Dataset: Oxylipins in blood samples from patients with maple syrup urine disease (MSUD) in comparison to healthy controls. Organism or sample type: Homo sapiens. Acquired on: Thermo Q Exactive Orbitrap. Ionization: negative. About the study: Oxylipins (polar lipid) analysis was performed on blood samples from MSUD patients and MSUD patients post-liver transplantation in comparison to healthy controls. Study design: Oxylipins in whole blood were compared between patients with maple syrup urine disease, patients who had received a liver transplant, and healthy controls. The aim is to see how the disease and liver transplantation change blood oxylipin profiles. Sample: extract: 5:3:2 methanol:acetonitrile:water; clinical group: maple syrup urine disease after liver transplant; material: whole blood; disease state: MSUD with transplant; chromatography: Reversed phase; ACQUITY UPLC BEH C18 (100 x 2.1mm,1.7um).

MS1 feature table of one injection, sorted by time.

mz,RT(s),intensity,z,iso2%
483.299,334,4.9e4,-,-
628.399,334,4.9e4,-,-
735.393,334,4.2e4,-,-
439.208,334,4.0e4,-,-
700.419,334,3.9e4,-,-
626.331,334,4.1e5,1,8
708.446,334,3.2e5,1,9
644.318,334,1.6e5,-,-
538.420,334,1.1e5,-,-
573.452,334,1.1e5,-,-
212.849,334,6.6e4,-,-
589.285,334,6.1e4,-,-
681.297,334,5.6e4,-,-
209.849,334,4.8e4,-,-
210.848,334,4.6e4,-,-
607.474,334,4.3e4,-,-
660.423,334,3.9e4,-,-
670.383,334,3.6e4,-,-
648.352,336,3.7e5,1,-
718.394,336,3.6e5,1,-
537.416,336,3.2e5,-,-
680.378,336,3.1e5,1,-
437.267,336,3.0e5,1,-
311.259,336,1.9e5,-,-
564.332,336,1.6e5,-,-
626.383,336,1.4e5,1,-
650.404,336,1.3e5,1,-
152.995,336,1.2e5,-,-
395.258,336,8.5e4,-,-
131.076,336,6.2e4,-,-
624.225,336,5.5e4,-,-
645.322,336,4.8e4,-,-
574.455,336,4.6e4,-,-
589.786,336,4.5e4,-,-
592.289,336,4.2e4,-,-
624.388,336,4.1e4,-,-
770.389,336,3.8e4,-,-
614.268,336,3.8e4,-,-
606.378,336,3.8e5,1,9
539.432,336,2.2e5,1,-
683.340,336,6.7e4,1,-
591.463,336,6.3e4,1,-
582.294,336,5.1e4,-,-
778.452,336,5.1e4,-,-
747.530,336,2.5e5,1,-
563.335,336,2.5e5,-,-
538.315,337,1.4e5,1,-
670.410,337,7.7e4,1,-
593.289,337,3.8e4,-,-
630.378,337,1.5e5,1,-
244.985,337,3.7e4,-,-
134.893,337,4.3e5,-,-
377.273,337,3.8e5,-,-
548.336,337,2.8e5,1,-
136.890,337,1.5e5,-,-
180.859,337,1.4e5,-,-
715.368,337,1.1e5,-,-
174.860,337,1.0e5,-,-
640.398,337,9.5e4,-,-
632.394,337,9.2e4,1,-
552.367,337,8.7e4,1,-
178.858,337,8.6e4,-,-
734.461,337,6.2e4,-,-
182.861,337,5.4e4,-,-
696.409,337,5.2e4,-,-
353.306,337,5.0e4,-,-
723.371,337,4.9e4,1,-
182.856,337,4.8e4,-,-
135.893,337,4.7e4,-,-
419.257,337,4.3e4,-,-
467.374,338,3.7e5,1,-
325.238,338,3.5e5,1,-
674.368,338,3.0e5,1,-
744.410,338,2.0e5,1,-
746.425,338,1.9e5,1,11
347.220,338,1.8e5,1,-
786.493,338,1.7e5,1,-
757.414,338,1.4e5,1,-
668.343,338,1.1e5,1,-
788.508,338,1.0e5,1,-
177.859,338,8.6e4,-,-
654.362,338,5.3e4,-,-
206.850,338,4.1e4,-,-
661.356,338,3.7e4,-,-
634.336,338,2.1e5,1,-
559.473,338,1.5e5,1,-
678.363,338,1.4e5,1,-
662.368,338,9.0e4,1,-
652.399,338,7.6e4,1,-
574.351,338,7.0e4,-,-
383.317,338,7.0e4,-,-
566.347,338,6.0e4,-,-
666.400,338,5.8e4,-,-
179.859,338,4.9e4,-,-
766.503,338,4.9e4,1,-
590.292,338,4.7e4,-,-
465.358,338,4.5e4,-,-
367.264,338,4.4e4,-,-
611.509,338,3.9e4,-,-
473.283,338,3.7e5,1,-
445.332,338,2.7e5,1,-
682.358,338,1.9e5,1,15
694.393,338,1.8e5,1,-
325.275,338,1.5e5,1,-
620.393,338,1.4e5,1,-
784.478,338,1.3e5,1,-
285.244,338,1.3e5,-,-
550.315,338,1.2e5,1,-
794.498,338,1.0e5,1,-
688.383,338,9.3e4,1,-
658.409,338,7.4e4,1,-
479.284,338,6.6e4,-,-
678.436,338,6.1e4,-,-
793.414,338,5.7e4,-,-
732.410,338,5.2e4,-,-
421.332,338,4.7e4,-,-
745.504,338,4.6e4,-,-
485.349,338,4.4e4,-,-
754.467,338,4.1e4,-,-
421.273,338,3.8e4,-,-
554.383,339,3.4e5,1,-
580.362,339,9.5e4,1,-
581.288,339,8.3e4,2,-
588.367,339,4.3e4,-,-
684.425,339,3.9e4,-,-
782.522,339,3.6e4,-,-
582.378,339,6.3e4,1,-
701.387,339,3.8e4,-,-
710.425,340,2.0e5,1,-
622.409,340,9.1e4,1,-
656.394,340,8.1e4,1,-
648.388,340,7.2e4,1,-
433.332,340,7.1e4,1,-
686.368,340,5.3e4,1,-
349.260,340,9.3e4,1,-
386.274,341,3.1e5,-,-
299.259,341,2.0e5,1,-
576.367,341,5.7e4,-,-
686.440,341,4.2e4,-,-
590.347,341,1.4e5,1,-
451.343,341,1.4e5,1,-
739.368,341,9.6e4,1,-
676.383,341,9.4e4,1,-
539.432,341,8.9e4,1,-
608.394,341,5.4e4,1,-
499.364,341,4.6e4,1,-
283.228,341,4.2e4,-,-
604.362,342,2.7e5,1,-
634.410,342,1.1e5,1,-
541.375,342,4.7e4,-,-
564.368,342,3.9e4,1,-
590.383,342,3.2e5,1,-
466.332,342,1.2e5,1,-
341.306,342,5.4e4,1,-
490.331,342,3.9e4,-,-
390.269,342,3.7e4,1,-
329.249,343,2.6e5,1,-
267.233,343,1.3e5,1,-
614.383,343,6.3e4,1,-
393.301,343,3.8e4,-,-
664.384,343,3.0e5,1,7
692.379,343,2.9e5,1,-
479.374,343,6.2e4,1,-
725.389,343,5.2e4,-,-
525.380,343,4.7e4,1,-
341.270,343,4.2e4,1,-
724.441,343,4.0e4,1,-
632.394,344,1.5e5,1,-
700.384,344,1.1e5,-,-
746.499,344,9.6e4,1,12
447.348,344,8.6e4,-,-
768.483,344,7.2e4,1,-
670.410,344,5.8e4,1,20
640.399,344,4.3e4,1,-
592.399,344,4.2e4,-,-
355.265,344,4.1e4,-,-
618.414,344,3.8e4,1,-
313.239,344,7.4e4,1,-
593.479,345,2.0e5,1,-
772.513,345,1.2e5,1,-
596.394,345,7.3e4,1,-
690.399,345,4.4e4,1,-
742.504,345,4.0e4,-,-
473.364,345,3.6e4,1,-
331.264,346,4.0e5,1,3
299.259,346,2.5e5,1,-
678.399,346,1.4e5,1,7
796.514,346,1.2e5,1,-
770.498,346,1.1e5,1,-
744.483,346,5.4e4,1,-
449.364,346,5.0e4,1,-
301.239,346,8.4e4,1,-
511.473,346,5.1e4,-,-
535.304,346,4.1e4,1,-
437.267,347,6.6e4,1,-
425.364,347,5.1e4,1,-
537.489,347,3.9e4,-,-
714.400,347,3.6e4,1,-
389.291,347,2.2e5,1,3
327.254,347,6.0e4,1,-
595.495,348,1.6e5,1,8
307.264,349,1.0e5,1,-
297.244,349,1.0e5,1,-
269.249,349,1.5e5,1,-
754.503,349,9.3e4,1,-
780.519,349,8.8e4,1,-
798.529,349,8.4e4,1,-
778.504,349,7.2e4,1,-
756.519,349,4.7e4,1,-
575.469,349,4.2e4,1,-
752.488,349,3.9e4,1,-
564.345,350,7.4e4,1,-
691.504,351,1.7e5,1,8
782.534,351,6.7e4,1,18
717.520,351,1.5e5,1,-
391.307,352,2.2e5,1,3
309.280,352,8.7e4,1,-
605.406,352,6.1e4,1,12
557.458,353,6.1e4,1,-
760.493,353,4.5e4,1,-
719.535,353,2.7e5,1,10
774.530,353,6.9e4,1,11
786.508,353,5.6e4,1,-
745.551,354,2.4e5,1,10
409.311,354,4.5e4,1,-
736.493,355,5.4e4,1,-
762.509,355,1.1e5,1,-
788.522,355,4.0e4,1,-
764.524,357,9.4e4,1,-
738.509,357,8.4e4,1,-
747.566,357,8.1e4,1,12
740.523,357,4.3e4,1,-
748.529,358,5.9e4,1,-
722.514,359,4.1e4,1,27
766.540,359,6.5e4,1,15
750.545,360,1.6e5,1,15
716.524,360,8.3e4,1,11
742.540,360,5.9e4,1,-
776.561,360,5.2e4,1,58
774.545,360,3.8e4,1,-
367.358,362,5.3e4,1,-
693.451,372,5.7e4,1,-
745.482,372,3.6e4,1,-
719.466,372,1.7e5,1,-
669.451,372,4.3e4,1,-
695.466,373,2.8e5,1,-
721.482,373,1.6e5,1,-
697.482,374,2.0e5,1,-
705.487,374,3.6e4,1,-
723.498,376,1.7e5,1,-
782.498,378,1.0e5,1,-
673.482,378,2.6e5,1,9
699.498,378,1.7e5,1,-
784.514,379,8.4e4,1,-
116.927,379,5.7e4,-,-
796.514,379,4.3e4,1,19
725.512,379,4.2e4,1,12
760.514,383,8.9e4,1,11
701.513,383,5.0e4,1,10
786.530,384,3.3e5,1,-
127.050,387,3.5e4,-,-
127.050,395,4.0e4,-,-
127.050,408,3.7e4,-,-
127.050,414,4.4e4,-,-
